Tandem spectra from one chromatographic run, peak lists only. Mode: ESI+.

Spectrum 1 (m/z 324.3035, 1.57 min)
125.033 (13), 121.051 (6), 97.055 (6), 95.039 (12), 84.036 (10), 73.040 (7), 72.038 (100), 69.028 (11), 67.012 (14), 55.015 (20)

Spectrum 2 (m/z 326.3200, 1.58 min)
238.167 (6), 112.062 (6), 112.025 (8), 97.053 (6), 97.018 (7), 84.036 (10), 83.040 (8), 72.038 (100), 58.025 (13), 55.015 (25)

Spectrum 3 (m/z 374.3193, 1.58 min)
107.036 (9), 93.023 (13), 91.007 (12), 84.036 (17), 79.009 (13), 72.037 (100), 69.026 (10), 67.011 (10), 58.025 (10), 55.015 (12)

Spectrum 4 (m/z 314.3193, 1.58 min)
226.160 (9), 95.036 (18), 84.035 (7), 81.024 (5), 72.037 (100), 71.042 (10), 69.026 (7), 58.025 (7), 57.029 (21), 55.014 (7)

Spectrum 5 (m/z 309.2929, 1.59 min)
121.052 (5), 112.027 (14), 97.056 (6), 97.018 (9), 84.035 (5), 81.025 (8), 79.013 (8), 72.038 (100), 58.026 (7), 55.015 (20)

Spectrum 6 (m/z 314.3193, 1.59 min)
226.161 (18), 169.108 (6), 112.064 (9), 109.054 (7), 85.057 (8), 84.034 (10), 72.038 (100), 71.043 (28), 58.025 (9), 57.030 (28)

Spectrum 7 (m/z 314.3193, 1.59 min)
227.163 (4), 226.162 (11), 112.059 (11), 96.038 (5), 95.038 (12), 85.055 (7), 84.035 (7), 72.036 (100), 71.043 (10), 57.028 (25)

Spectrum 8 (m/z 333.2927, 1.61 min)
121.051 (11), 95.037 (7), 93.023 (11), 91.006 (7), 84.035 (10), 81.024 (6), 79.009 (16), 72.037 (100), 58.023 (7), 55.015 (6)

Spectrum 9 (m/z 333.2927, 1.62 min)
112.027 (6), 95.036 (7), 93.023 (8), 84.035 (6), 81.023 (5), 79.009 (11), 73.042 (7), 72.037 (100), 67.012 (8), 55.013 (11)

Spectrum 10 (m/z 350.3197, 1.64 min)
262.162 (23), 121.049 (9), 112.065 (12), 93.023 (20), 84.034 (8), 81.024 (9), 79.010 (21), 73.041 (9), 72.038 (100), 67.011 (9)

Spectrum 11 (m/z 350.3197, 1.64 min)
262.162 (9), 121.051 (11), 105.020 (9), 95.036 (13), 93.021 (10), 84.034 (7), 79.009 (15), 73.040 (13), 72.036 (100), 67.011 (11)

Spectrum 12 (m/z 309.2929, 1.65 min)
98.011 (5), 84.034 (15), 83.039 (14), 81.024 (8), 73.040 (9), 72.036 (100), 69.026 (15), 58.023 (6), 57.027 (6), 55.014 (22)

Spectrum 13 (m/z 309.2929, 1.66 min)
238.161 (5), 98.012 (12), 97.053 (8), 84.036 (8), 83.040 (20), 73.040 (7), 72.038 (100), 69.027 (16), 55.015 (26), 54.978 (5)

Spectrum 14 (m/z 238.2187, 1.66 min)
98.012 (8), 97.052 (6), 81.023 (9), 76.995 (11), 71.029 (8), 69.028 (22), 67.011 (9), 56.018 (13), 55.015 (100), 52.998 (10)

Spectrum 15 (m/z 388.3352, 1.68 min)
238.163 (44), 112.028 (25), 98.012 (12), 97.018 (11), 95.040 (19), 84.036 (34), 81.025 (13), 72.038 (100), 58.025 (27), 55.015 (29)

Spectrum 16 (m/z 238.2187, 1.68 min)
97.024 (5), 95.042 (11), 83.041 (4), 79.009 (4), 69.027 (23), 67.983 (20), 57.030 (6), 56.019 (5), 55.015 (100), 54.979 (83)

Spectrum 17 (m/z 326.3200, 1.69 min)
238.161 (17), 181.106 (10), 97.054 (16), 84.037 (7), 83.041 (26), 73.041 (7), 72.038 (100), 69.028 (24), 55.015 (30), 54.978 (42)

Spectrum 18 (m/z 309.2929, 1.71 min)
181.102 (8), 97.056 (6), 84.035 (7), 83.041 (22), 81.026 (7), 72.037 (100), 69.027 (20), 57.029 (10), 55.013 (30), 54.977 (25)

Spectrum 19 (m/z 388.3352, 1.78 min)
238.164 (68), 181.103 (30), 97.054 (33), 84.036 (50), 83.040 (50), 72.037 (100), 69.027 (19), 58.024 (15), 55.014 (47), 54.978 (37)

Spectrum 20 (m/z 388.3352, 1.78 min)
238.163 (74), 181.105 (35), 97.053 (30), 84.037 (45), 83.039 (33), 72.037 (100), 69.027 (34), 57.031 (21), 55.014 (40), 54.979 (37)

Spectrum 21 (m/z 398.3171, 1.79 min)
245.144 (32), 240.175 (30), 179.107 (48), 165.086 (37), 139.044 (37), 126.075 (84), 100.025 (62), 95.039 (100), 86.050 (73), 72.038 (91)

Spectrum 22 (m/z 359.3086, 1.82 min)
139.047 (8), 105.020 (7), 98.011 (7), 93.024 (6), 91.009 (9), 84.034 (6), 81.026 (11), 73.042 (12), 72.037 (100), 67.011 (12)

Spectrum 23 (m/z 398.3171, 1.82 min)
327.100 (25), 252.173 (19), 126.074 (100), 125.010 (53), 121.050 (22), 86.048 (69), 84.035 (31), 81.029 (23), 79.007 (16), 72.035 (75)

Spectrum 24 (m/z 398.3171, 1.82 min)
213.085 (38), 126.077 (46), 102.982 (53), 99.021 (45), 87.052 (47), 86.048 (55), 84.035 (50), 81.023 (41), 77.998 (38), 72.038 (100)

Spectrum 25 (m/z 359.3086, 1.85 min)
139.048 (9), 95.037 (9), 93.022 (16), 84.034 (10), 82.000 (9), 81.025 (7), 79.009 (10), 72.037 (100), 67.011 (19), 55.013 (9)

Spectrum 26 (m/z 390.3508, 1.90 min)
241.179 (12), 240.176 (37), 196.151 (11), 85.053 (15), 84.036 (40), 72.037 (100), 71.041 (10), 58.024 (11), 57.030 (10), 55.013 (19)

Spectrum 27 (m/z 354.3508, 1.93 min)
266.192 (20), 112.062 (7), 112.025 (7), 93.025 (6), 84.035 (8), 83.039 (10), 72.038 (100), 69.027 (10), 58.025 (12), 55.014 (13)

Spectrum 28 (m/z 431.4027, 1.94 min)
189.112 (21), 133.050 (25), 119.035 (29), 95.038 (30), 93.024 (17), 83.039 (22), 81.024 (95), 72.037 (100), 70.024 (26), 69.027 (25)

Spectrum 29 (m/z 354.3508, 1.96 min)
266.194 (9), 121.050 (5), 112.026 (10), 98.012 (5), 97.018 (5), 84.036 (9), 83.039 (6), 81.024 (5), 72.037 (100), 69.027 (15)

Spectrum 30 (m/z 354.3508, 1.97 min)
266.192 (12), 121.052 (8), 112.062 (7), 112.026 (10), 83.039 (8), 72.037 (100), 69.026 (11), 67.010 (7), 58.023 (13), 55.013 (9)

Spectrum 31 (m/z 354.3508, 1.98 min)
266.191 (10), 112.025 (7), 98.013 (19), 84.034 (6), 83.038 (7), 72.037 (100), 69.027 (20), 58.023 (8), 57.030 (6), 55.014 (13)

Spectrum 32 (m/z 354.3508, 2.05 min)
266.193 (22), 209.134 (7), 112.062 (5), 97.054 (8), 83.040 (15), 72.037 (100), 69.027 (20), 57.029 (12), 55.014 (19), 54.978 (16)

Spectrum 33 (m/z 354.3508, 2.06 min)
267.197 (8), 266.193 (16), 209.138 (8), 97.054 (14), 83.040 (23), 72.037 (100), 69.027 (31), 57.029 (12), 55.014 (16), 54.978 (22)

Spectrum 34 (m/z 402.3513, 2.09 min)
314.194 (8), 125.035 (16), 119.034 (6), 112.026 (5), 93.023 (9), 91.007 (17), 79.010 (10), 73.039 (6), 72.038 (100), 67.012 (10)

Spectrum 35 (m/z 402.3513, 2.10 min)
316.210 (13), 125.034 (9), 119.036 (6), 112.062 (6), 93.024 (9), 91.009 (8), 79.011 (7), 72.038 (100), 58.025 (11), 55.015 (6)

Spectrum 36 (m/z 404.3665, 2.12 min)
316.211 (20), 119.036 (10), 112.027 (8), 105.023 (8), 95.039 (8), 93.022 (10), 91.007 (13), 81.025 (8), 72.037 (100), 67.011 (14)

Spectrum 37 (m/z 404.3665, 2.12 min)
316.206 (22), 119.033 (10), 93.023 (9), 91.009 (8), 84.033 (11), 81.024 (10), 79.010 (12), 72.037 (100), 67.011 (8), 58.025 (13)

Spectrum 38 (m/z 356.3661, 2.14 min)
269.212 (5), 268.209 (17), 129.088 (4), 95.037 (9), 85.053 (6), 84.037 (5), 72.037 (100), 71.042 (14), 67.011 (8), 57.029 (27)

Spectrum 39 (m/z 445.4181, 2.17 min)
140.092 (36), 138.077 (61), 119.038 (9), 109.052 (17), 86.050 (12), 84.035 (24), 81.025 (17), 72.038 (100), 70.022 (68), 69.028 (50)

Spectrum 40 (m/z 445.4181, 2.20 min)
342.227 (10), 140.090 (12), 138.075 (47), 109.051 (12), 95.038 (9), 86.049 (14), 84.035 (23), 72.036 (100), 70.022 (25), 69.026 (35)

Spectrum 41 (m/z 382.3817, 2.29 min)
295.231 (9), 294.225 (45), 121.051 (7), 111.066 (8), 83.040 (10), 72.037 (100), 69.028 (15), 57.029 (8), 55.015 (13), 54.979 (12)

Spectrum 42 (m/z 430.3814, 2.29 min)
342.228 (17), 119.037 (8), 112.062 (9), 107.037 (9), 95.037 (10), 93.024 (9), 84.035 (10), 73.041 (11), 72.037 (100), 67.014 (15)

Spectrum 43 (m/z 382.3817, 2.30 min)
294.223 (27), 95.039 (8), 84.036 (9), 83.039 (13), 81.024 (11), 72.037 (100), 69.027 (11), 67.012 (8), 58.023 (7), 55.015 (12)

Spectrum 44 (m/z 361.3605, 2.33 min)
123.066 (17), 109.052 (25), 107.037 (18), 95.039 (48), 93.023 (19), 81.025 (95), 79.008 (16), 72.037 (100), 69.026 (46), 67.011 (21)

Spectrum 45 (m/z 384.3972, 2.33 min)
297.243 (9), 296.239 (43), 84.034 (10), 83.039 (8), 81.025 (12), 72.036 (100), 71.041 (9), 69.027 (10), 58.024 (8), 57.029 (16)

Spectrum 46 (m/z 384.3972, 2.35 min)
297.245 (9), 296.241 (35), 95.038 (11), 84.036 (11), 73.039 (8), 72.037 (100), 71.041 (7), 69.027 (10), 57.029 (15), 55.016 (7)

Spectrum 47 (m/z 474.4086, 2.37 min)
386.254 (6), 369.242 (9), 368.245 (17), 105.020 (7), 100.027 (16), 95.038 (9), 79.010 (5), 72.036 (100), 67.012 (14), 58.024 (9)

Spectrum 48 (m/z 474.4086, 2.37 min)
386.254 (10), 368.243 (21), 100.027 (18), 93.022 (14), 91.006 (7), 84.034 (12), 81.022 (12), 72.037 (100), 67.011 (9), 58.023 (9)

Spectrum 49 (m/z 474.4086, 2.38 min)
386.256 (7), 369.248 (9), 368.242 (22), 112.065 (7), 107.034 (7), 100.028 (29), 93.022 (7), 91.006 (14), 72.037 (100), 58.025 (6)

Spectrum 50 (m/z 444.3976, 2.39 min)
365.302 (11), 295.231 (11), 294.226 (54), 95.038 (15), 84.034 (13), 83.040 (9), 81.024 (11), 72.037 (100), 70.023 (10), 69.026 (22)

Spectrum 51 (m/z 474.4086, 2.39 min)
386.255 (10), 368.245 (19), 138.037 (8), 119.035 (10), 112.063 (8), 100.027 (24), 79.008 (12), 72.037 (100), 58.025 (11), 56.010 (9)

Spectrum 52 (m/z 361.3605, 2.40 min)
109.052 (17), 107.036 (12), 95.038 (40), 93.024 (39), 81.025 (66), 79.010 (17), 72.038 (100), 69.026 (29), 67.011 (14), 55.015 (16)

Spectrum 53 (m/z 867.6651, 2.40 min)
476.364 (5), 475.366 (40), 474.363 (100), 458.334 (8), 457.334 (19), 403.282 (4), 387.262 (3), 386.252 (9), 368.242 (3), 72.037 (9)

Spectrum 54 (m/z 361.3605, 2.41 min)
135.064 (11), 109.051 (13), 107.035 (16), 95.038 (33), 93.023 (16), 84.033 (9), 81.024 (100), 72.037 (89), 69.026 (45), 55.015 (14)

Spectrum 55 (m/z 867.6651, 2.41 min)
476.363 (5), 475.364 (31), 474.360 (100), 458.333 (6), 457.332 (16), 439.318 (4), 403.280 (8), 386.254 (11), 368.240 (3), 72.036 (10)

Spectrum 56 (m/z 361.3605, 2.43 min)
135.063 (11), 109.050 (19), 107.036 (20), 95.038 (32), 93.023 (25), 81.024 (69), 72.037 (100), 69.026 (43), 67.011 (11), 55.014 (19)

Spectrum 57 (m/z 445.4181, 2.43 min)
156.084 (11), 149.079 (9), 109.052 (8), 95.037 (10), 84.034 (7), 81.023 (24), 72.037 (100), 70.022 (15), 69.026 (24), 67.012 (7)

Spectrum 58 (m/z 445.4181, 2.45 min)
123.068 (10), 109.053 (16), 95.037 (20), 93.023 (10), 84.034 (10), 81.024 (19), 72.037 (100), 70.024 (9), 69.027 (33), 67.011 (9)

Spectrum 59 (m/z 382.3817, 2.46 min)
294.224 (48), 111.067 (10), 97.054 (12), 84.036 (26), 83.039 (30), 81.023 (13), 72.037 (100), 69.026 (20), 55.014 (23), 54.977 (18)

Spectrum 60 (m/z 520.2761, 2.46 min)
109.052 (40), 95.037 (87), 86.013 (66), 83.038 (29), 82.027 (28), 81.024 (100), 72.037 (32), 69.026 (36), 60.003 (38), 57.029 (26)

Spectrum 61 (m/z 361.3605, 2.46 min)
109.052 (17), 96.040 (17), 95.036 (37), 93.023 (19), 81.024 (61), 79.009 (18), 72.037 (100), 69.027 (33), 67.011 (19), 55.014 (32)

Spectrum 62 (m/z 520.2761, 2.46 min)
123.066 (43), 109.051 (36), 95.037 (62), 86.013 (60), 83.041 (48), 81.025 (100), 72.037 (41), 67.011 (39), 60.004 (32), 55.014 (32)

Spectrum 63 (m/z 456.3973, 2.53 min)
368.242 (24), 139.047 (7), 112.064 (7), 84.036 (14), 81.026 (8), 79.009 (8), 72.038 (100), 67.012 (23), 58.025 (8), 55.014 (8)

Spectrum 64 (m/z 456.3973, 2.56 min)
368.242 (21), 139.049 (10), 138.040 (9), 112.064 (8), 105.021 (10), 95.037 (7), 79.010 (8), 72.038 (100), 67.012 (12), 58.025 (11)

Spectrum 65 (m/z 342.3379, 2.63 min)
306.261 (26), 95.038 (29), 93.021 (29), 84.980 (34), 84.034 (100), 81.023 (17), 72.035 (17), 69.027 (32), 67.010 (35), 58.023 (80)

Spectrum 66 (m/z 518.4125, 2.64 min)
440.329 (11), 439.319 (17), 369.246 (11), 368.244 (39), 107.038 (10), 105.021 (10), 91.007 (11), 84.037 (11), 81.025 (15), 72.038 (100)

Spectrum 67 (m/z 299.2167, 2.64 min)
225.090 (56), 172.063 (100), 158.056 (28), 105.021 (27), 84.036 (31), 81.024 (57), 67.012 (48), 57.030 (40), 56.993 (66), 55.015 (45)

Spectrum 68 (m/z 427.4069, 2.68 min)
140.093 (13), 135.064 (13), 133.052 (13), 123.066 (16), 121.051 (15), 107.036 (15), 95.039 (36), 81.025 (33), 72.037 (100), 69.026 (32)

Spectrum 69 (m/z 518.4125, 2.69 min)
439.321 (18), 369.247 (10), 368.247 (21), 95.037 (17), 93.023 (10), 91.005 (10), 84.035 (32), 81.025 (15), 72.037 (100), 67.012 (17)

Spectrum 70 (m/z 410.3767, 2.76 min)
112.064 (15), 107.037 (13), 86.015 (44), 85.030 (43), 83.039 (25), 72.037 (100), 69.027 (79), 58.024 (13), 57.029 (34), 54.980 (21)

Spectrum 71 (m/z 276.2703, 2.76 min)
95.036 (30), 93.023 (33), 82.027 (18), 81.024 (100), 79.010 (31), 76.995 (22), 72.036 (55), 69.027 (23), 67.010 (21), 55.013 (32)

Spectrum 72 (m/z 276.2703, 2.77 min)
109.053 (24), 95.040 (46), 93.022 (37), 91.007 (23), 81.024 (93), 79.008 (59), 72.036 (100), 69.026 (34), 67.011 (46), 55.014 (31)

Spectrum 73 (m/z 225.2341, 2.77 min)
80.004 (9), 73.039 (19), 72.038 (96), 70.030 (24), 70.021 (21), 69.026 (100), 67.009 (20), 60.041 (25), 57.029 (23), 52.999 (10)

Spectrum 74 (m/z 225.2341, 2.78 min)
155.028 (6), 116.010 (12), 84.034 (10), 72.036 (100), 70.913 (11), 70.028 (15), 69.025 (77), 60.039 (14), 58.026 (8), 55.013 (9)

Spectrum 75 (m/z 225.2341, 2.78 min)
210.034 (4), 178.019 (7), 143.036 (4), 82.020 (5), 79.007 (8), 73.040 (4), 72.038 (78), 70.030 (15), 69.028 (100), 67.013 (10)

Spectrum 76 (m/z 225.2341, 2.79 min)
144.992 (4), 138.075 (3), 84.038 (5), 73.039 (10), 72.037 (100), 70.022 (12), 69.026 (55), 67.011 (9)

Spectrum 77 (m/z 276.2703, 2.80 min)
109.053 (40), 107.036 (40), 95.039 (42), 93.022 (63), 81.025 (100), 79.010 (45), 72.037 (56), 69.026 (64), 67.013 (69), 55.014 (69)

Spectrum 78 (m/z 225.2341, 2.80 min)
172.060 (9), 155.031 (10), 138.074 (4), 115.000 (5), 108.922 (8), 84.036 (9), 73.039 (15), 72.037 (100), 70.021 (29), 69.028 (97)

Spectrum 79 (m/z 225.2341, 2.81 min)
184.046 (11), 167.028 (5), 154.036 (8), 144.051 (4), 142.024 (10), 138.075 (6), 85.034 (3), 72.037 (100), 70.022 (7), 69.027 (82)

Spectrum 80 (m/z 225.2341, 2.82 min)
138.077 (5), 129.019 (8), 115.003 (6), 107.010 (10), 84.034 (8), 73.045 (6), 72.038 (100), 70.028 (9), 69.027 (91), 52.962 (4)

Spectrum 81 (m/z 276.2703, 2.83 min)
107.037 (23), 95.039 (43), 93.023 (37), 84.035 (26), 81.024 (100), 79.009 (34), 72.035 (96), 69.027 (44), 67.011 (76), 55.013 (59)

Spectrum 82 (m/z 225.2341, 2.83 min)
194.016 (5), 85.036 (5), 84.036 (13), 73.042 (6), 72.037 (100), 70.029 (15), 70.018 (5), 69.026 (66), 55.013 (10), 51.899 (5)

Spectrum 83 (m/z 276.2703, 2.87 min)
124.062 (22), 107.035 (42), 95.039 (28), 93.022 (46), 81.024 (92), 79.010 (44), 72.036 (58), 69.027 (40), 67.011 (100), 55.014 (67)

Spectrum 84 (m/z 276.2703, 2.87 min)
95.038 (56), 93.023 (25), 84.037 (17), 83.041 (13), 81.025 (100), 79.008 (31), 72.037 (62), 69.026 (28), 67.012 (61), 55.015 (27)

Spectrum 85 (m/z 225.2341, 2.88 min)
136.041 (4), 128.013 (9), 116.010 (5), 105.021 (5), 94.017 (6), 73.039 (6), 72.037 (97), 70.030 (8), 69.026 (100), 56.011 (13)

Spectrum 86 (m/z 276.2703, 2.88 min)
109.049 (14), 95.040 (24), 93.022 (22), 92.012 (13), 81.025 (100), 79.009 (38), 72.037 (65), 69.027 (12), 67.012 (38), 55.015 (14)

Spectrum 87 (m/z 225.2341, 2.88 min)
197.079 (3), 183.063 (3), 141.016 (5), 115.000 (11), 91.006 (3), 84.033 (18), 73.043 (4), 72.038 (100), 70.024 (9), 69.026 (66)

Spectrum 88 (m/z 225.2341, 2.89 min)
209.075 (9), 135.987 (7), 127.036 (24), 84.035 (18), 81.981 (8), 79.012 (11), 73.038 (8), 72.038 (100), 69.026 (78), 67.013 (10)

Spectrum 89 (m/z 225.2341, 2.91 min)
172.065 (8), 133.022 (7), 129.012 (7), 99.042 (13), 84.033 (7), 72.036 (60), 70.030 (12), 69.027 (100), 60.041 (7), 55.014 (26)

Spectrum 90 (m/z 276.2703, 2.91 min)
107.036 (44), 95.037 (65), 93.021 (55), 84.037 (42), 81.026 (30), 79.008 (69), 72.036 (100), 69.027 (82), 67.010 (40), 55.014 (81)

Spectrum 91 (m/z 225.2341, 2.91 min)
170.052 (13), 154.025 (11), 138.073 (10), 91.006 (17), 84.016 (8), 73.039 (15), 72.037 (94), 70.030 (9), 69.027 (100), 52.998 (8)

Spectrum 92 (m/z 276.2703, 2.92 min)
107.036 (26), 95.036 (29), 93.022 (41), 84.034 (72), 81.024 (88), 79.009 (51), 72.037 (100), 69.026 (30), 67.011 (63), 54.976 (20)

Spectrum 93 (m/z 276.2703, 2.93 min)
109.052 (28), 107.036 (35), 95.037 (53), 93.023 (45), 84.035 (36), 81.025 (100), 79.009 (56), 72.035 (84), 69.027 (39), 55.016 (44)

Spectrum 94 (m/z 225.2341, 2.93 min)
154.033 (8), 116.007 (9), 112.965 (10), 94.017 (9), 84.034 (16), 72.037 (100), 70.021 (9), 69.026 (83), 68.005 (10), 67.010 (9)

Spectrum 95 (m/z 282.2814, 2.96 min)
93.024 (10), 82.020 (30), 79.010 (15), 69.027 (28), 67.012 (31), 57.030 (34), 56.994 (9), 56.010 (50), 55.015 (100), 53.000 (12)

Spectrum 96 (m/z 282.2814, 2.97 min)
108.033 (13), 95.039 (12), 82.020 (25), 79.011 (13), 69.027 (30), 67.013 (30), 57.031 (42), 56.010 (69), 55.014 (100), 52.998 (12)

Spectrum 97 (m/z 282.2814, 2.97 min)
94.016 (17), 86.013 (14), 82.020 (20), 81.025 (22), 79.008 (47), 69.027 (53), 67.012 (37), 57.031 (16), 56.009 (66), 55.014 (100)

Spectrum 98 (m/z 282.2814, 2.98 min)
95.038 (9), 81.023 (14), 79.008 (28), 76.994 (7), 69.026 (39), 67.012 (43), 57.029 (21), 56.009 (100), 55.014 (43), 54.979 (7)

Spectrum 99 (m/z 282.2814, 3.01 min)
96.032 (28), 83.002 (16), 79.009 (25), 70.022 (15), 69.027 (20), 68.015 (24), 67.011 (22), 57.030 (44), 56.009 (63), 55.014 (100)

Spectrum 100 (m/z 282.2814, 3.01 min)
83.038 (20), 81.026 (27), 70.021 (17), 69.027 (32), 67.011 (35), 66.997 (30), 57.986 (21), 57.029 (34), 56.010 (30), 55.013 (100)

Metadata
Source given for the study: Marine sponges, algae and tunicates
Study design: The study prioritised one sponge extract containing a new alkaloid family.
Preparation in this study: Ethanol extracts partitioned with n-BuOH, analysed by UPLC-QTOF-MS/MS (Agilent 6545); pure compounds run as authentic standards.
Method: UPLC-QTOF MS/MS, Agilent 6545
Material: marine sponge n-BuOH extract
Extract: n-BuOH partition of EtOH extract
Study: Marine Specimens Lab
Repository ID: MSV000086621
